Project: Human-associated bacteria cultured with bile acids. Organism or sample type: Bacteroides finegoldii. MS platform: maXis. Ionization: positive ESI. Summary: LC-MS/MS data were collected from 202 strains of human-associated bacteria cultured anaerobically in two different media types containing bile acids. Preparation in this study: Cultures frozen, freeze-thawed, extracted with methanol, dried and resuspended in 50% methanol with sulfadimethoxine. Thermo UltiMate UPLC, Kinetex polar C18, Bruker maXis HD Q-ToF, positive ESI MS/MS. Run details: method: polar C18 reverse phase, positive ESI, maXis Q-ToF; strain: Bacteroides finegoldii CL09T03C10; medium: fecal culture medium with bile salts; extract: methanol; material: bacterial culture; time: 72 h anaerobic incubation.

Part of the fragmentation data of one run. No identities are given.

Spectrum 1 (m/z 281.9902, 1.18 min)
94.041 4
120.080 5
122.005 5
136.062 10
150.078 100
151.079 8
191.993 10
235.985 9
237.998 6
281.990 35

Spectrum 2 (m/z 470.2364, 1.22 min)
86.096 54
90.053 62
115.091 32
129.102 61
136.066 36
143.082 31
147.075 29
152.057 100
169.098 57
171.080 68
196.107 35
197.104 100
214.127 61
229.118 45
250.117 40
281.992 30
310.148 46
313.159 86
315.173 34
323.093 30
361.681 42
362.191 30
363.257 30
373.193 53
376.174 37
427.243 63
455.238 70
467.224 33

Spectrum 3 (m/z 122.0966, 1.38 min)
77.037 27
78.994 4
79.054 56
83.059 4
91.054 5
95.048 6
96.044 5
96.994 8
103.054 92
104.058 14
105.070 100
118.064 4

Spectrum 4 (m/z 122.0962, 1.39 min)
77.038 39
78.035 4
79.054 34
95.047 12
96.994 5
103.054 77
104.058 16
105.070 100
106.030 5
106.071 7
106.959 4
117.063 6

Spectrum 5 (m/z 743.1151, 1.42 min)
97.027 5
105.071 19
122.095 13
197.128 7
243.136 6
322.080 6
479.989 5
506.910 4
539.042 5
566.060 5
587.234 4
622.032 100
623.022 14
705.227 5

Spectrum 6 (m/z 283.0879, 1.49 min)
116.070 11
119.048 12
136.075 100
137.077 5
143.116 12

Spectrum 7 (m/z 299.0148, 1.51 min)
81.034 5
86.095 10
105.074 4
110.072 9
116.070 6
132.065 7
139.075 6
143.118 12
145.061 4
159.116 10
167.992 5
168.145 6
174.090 5
180.986 6
181.133 5
183.010 6
184.099 5
197.090 4
199.002 7
216.098 5
221.042 6
234.126 8
242.155 4
252.048 5
253.006 12
258.894 4
289.072 4
299.013 100

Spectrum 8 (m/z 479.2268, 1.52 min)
86.095 43
116.067 19
127.056 12
136.074 21
147.075 12
150.090 44
152.109 18
156.077 17
159.072 13
186.112 100
189.081 12
201.123 33
204.077 15
204.129 27
207.073 15
266.140 13
269.060 13
293.149 32
311.162 41
312.782 12
318.158 28
329.171 45
366.176 12
367.110 14
395.667 17
402.181 12
428.196 13
458.197 12

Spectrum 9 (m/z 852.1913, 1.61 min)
86.096 41
118.078 4
166.066 5
191.104 6
229.067 4
229.156 96
230.156 4
230.170 5
230.809 5
231.171 100
232.170 16
233.179 4
237.104 4
265.084 6
279.129 7
419.119 4
420.965 7
476.136 4
503.716 4
536.510 8
610.534 5
622.029 19
623.026 6
643.995 4
701.347 4
719.301 5

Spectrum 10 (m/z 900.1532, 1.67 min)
116.071 29
136.075 23
262.112 5
279.134 100
280.137 15

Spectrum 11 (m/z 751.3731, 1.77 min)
84.081 14
85.029 10
129.049 8
226.076 21
229.070 8
241.018 8
244.135 8
244.168 15
270.172 11
281.139 8
283.101 15
284.178 10
285.054 8
301.154 8
301.193 13
340.190 9
367.136 9
381.168 8
454.202 8
469.284 12
491.157 10
494.944 8
511.454 9
512.425 8
602.009 11
644.060 10
666.881 9
751.376 100

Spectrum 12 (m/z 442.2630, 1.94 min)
83.072 8
116.038 8
116.085 8
127.087 12
147.044 8
172.952 8
173.093 8
179.076 8
185.164 18
186.108 13
197.121 8
199.106 8
215.975 8
220.005 7
226.122 8
230.114 100
258.879 8
280.112 12
281.091 11
309.030 9
313.087 9
354.063 8
355.161 8
357.141 9
368.923 11
378.184 8
397.276 9
415.045 9

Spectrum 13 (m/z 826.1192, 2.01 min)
188.071 37
205.098 16
280.115 6
622.027 100
623.034 16

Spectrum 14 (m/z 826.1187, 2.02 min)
188.071 39
205.096 17
539.997 4
622.029 100
623.033 13

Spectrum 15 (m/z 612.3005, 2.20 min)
97.078 10
115.089 11
116.071 12
136.056 19
143.084 11
152.104 10
154.075 10
155.082 35
171.077 21
176.913 11
189.086 33
190.095 14
215.138 12
268.128 27
269.162 10
286.139 100
287.144 18
301.152 16
341.998 10
343.158 15
370.053 13
379.461 10
380.704 11
406.219 13
456.213 65
457.212 18
516.023 10
581.946 10

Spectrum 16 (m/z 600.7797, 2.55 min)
86.097 8
120.081 16
143.082 11
171.077 24
173.092 100
174.095 10
177.102 24
188.100 11
200.140 11
209.091 7
213.124 19
217.138 15
228.139 8
244.094 9
245.130 26
256.168 10
284.160 12
355.166 10
358.136 11
360.193 41
361.195 8
371.158 9
375.166 9
460.252 20
472.218 7
488.256 13
541.226 29
542.230 16

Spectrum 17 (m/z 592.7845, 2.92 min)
116.069 10
182.030 9
187.110 19
211.144 22
349.694 15
372.688 10
405.694 10
416.192 18
419.200 13
421.215 15
421.717 26
424.241 10
430.209 14
467.152 9
477.178 10
477.742 15
485.736 23
486.742 15
491.736 12
499.182 9
513.237 17
521.266 9
521.761 23
535.240 9
535.769 18
544.250 16
584.772 11
592.786 100

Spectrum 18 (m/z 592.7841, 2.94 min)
86.096 21
110.073 15
116.072 13
155.080 12
187.108 31
226.082 11
229.156 11
372.689 22
405.692 10
412.707 17
414.210 18
421.216 22
421.716 48
461.272 13
463.746 29
465.234 14
485.735 21
486.743 25
487.263 14
521.259 25
521.761 17
522.258 15
535.217 10
535.271 62
536.273 14
544.258 27
584.768 12
592.791 100

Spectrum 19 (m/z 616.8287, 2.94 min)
86.098 29
112.073 16
116.070 100
129.103 23
183.145 18
187.108 88
196.110 26
215.096 28
243.103 18
308.128 17
312.720 17
316.101 18
348.027 18
440.144 17
454.231 19
455.987 22
456.258 22
475.992 17
477.998 16
494.230 22
512.710 17
538.167 16
540.005 77
559.294 20
563.332 20
580.276 21
589.130 16
598.202 20

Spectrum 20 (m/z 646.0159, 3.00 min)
86.096 32
116.072 18
157.105 12
173.130 40
183.146 28
200.140 20
203.117 11
211.145 13
213.123 100
221.142 11
234.122 13
300.153 17
301.157 15
318.179 27
325.096 12
340.163 33
390.672 14
396.227 14
399.223 13
415.236 30
425.276 15
453.243 18
501.369 14
509.893 16
588.683 13
620.320 20
636.358 12
644.013 28

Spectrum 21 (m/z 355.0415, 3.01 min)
86.096 12
180.014 10
182.026 11
206.029 11
219.022 23
221.036 22
223.053 22
233.037 26
234.049 29
235.056 20
237.034 53
238.038 10
245.038 11
247.014 22
252.032 68
253.012 28
253.035 13
263.049 29
265.027 100
266.027 15
267.022 30
269.041 9
275.050 29
277.995 13
281.058 25
308.048 18
309.045 28
310.054 14

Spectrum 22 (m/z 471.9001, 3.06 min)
84.043 100
102.054 22
116.072 64
117.072 20
167.082 34
169.133 55
195.078 19
213.089 33
309.671 26
310.172 24
324.160 21
329.164 22
336.679 18
343.184 25
344.190 28
358.189 21
358.687 23
375.190 26
377.698 19
391.878 34
407.196 24
409.205 36
420.189 19
424.198 29
432.708 42
455.749 21
468.730 18

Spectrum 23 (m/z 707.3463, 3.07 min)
116.069 3
482.258 3
527.752 2
530.768 2
548.490 2
576.773 2
587.309 4
587.814 3
627.300 6
627.813 3
635.814 4
636.315 6
636.817 4
649.794 5
650.320 5
650.800 2
658.822 7
659.319 4
659.815 3
661.823 4
698.336 3
698.838 6
699.345 11
699.834 3
700.352 3
701.291 2
702.851 2
707.347 100

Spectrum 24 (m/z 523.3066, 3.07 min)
86.096 14
110.072 26
111.075 7
183.148 8
211.139 6
223.156 12
229.156 100
230.159 11
244.095 8
251.150 11
252.148 5
393.195 4
426.241 5
448.225 6
449.219 7
466.233 8
467.235 5
476.224 16
478.271 6
494.237 24
495.233 4

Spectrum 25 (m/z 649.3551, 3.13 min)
116.073 22
173.129 34
198.127 11
201.124 17
213.087 12
213.122 12
230.113 100
231.116 13
244.132 16
245.137 15
284.128 21
300.198 14
337.219 37
339.182 10
357.179 19
365.214 36
369.205 11
374.174 16
397.204 11
438.246 11
453.263 12
455.031 11
527.990 14
531.536 12
569.814 12
594.329 30
609.344 12
622.060 11

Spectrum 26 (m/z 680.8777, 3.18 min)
189.085 10
217.083 10
229.155 100
230.160 12
439.290 5

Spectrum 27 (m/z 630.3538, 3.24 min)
86.095 5
110.071 9
187.108 27
215.102 5
229.155 100
230.159 14
251.158 5
458.187 6
571.269 4

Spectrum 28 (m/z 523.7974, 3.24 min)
110.069 13
120.084 7
139.088 10
151.991 7
229.156 100
230.159 40
241.118 8
242.192 7
242.933 9
263.128 7
279.099 8
297.128 7
300.005 7
319.075 9
341.265 10
348.148 8
353.999 8
364.238 8
377.169 7
382.965 12
396.738 9
399.021 9
450.215 18
477.211 16
480.250 8
495.200 15
495.229 10
521.282 9

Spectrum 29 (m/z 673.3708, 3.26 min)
116.069 19
187.105 25
198.089 10
200.139 13
212.138 11
215.096 20
216.027 11
229.004 11
229.154 100
249.122 12
310.075 11
387.139 10
388.224 14
395.146 13
397.686 13
431.236 11
455.074 12
468.256 10
486.470 11
526.148 10
551.418 16
559.029 11
566.278 10
585.300 12
626.820 14
656.772 11
669.959 12
671.813 11

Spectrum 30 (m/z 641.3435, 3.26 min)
129.101 15
152.077 12
168.131 9
173.127 9
183.155 29
187.108 23
213.123 9
224.100 12
229.156 100
230.159 15
321.243 11
351.668 9
356.972 10
365.082 11
365.661 11
429.995 9
438.922 9
451.275 9
455.205 11
457.225 10
461.260 9
470.730 14
479.886 10
514.173 9
580.329 10
585.750 9
599.133 9
601.766 10
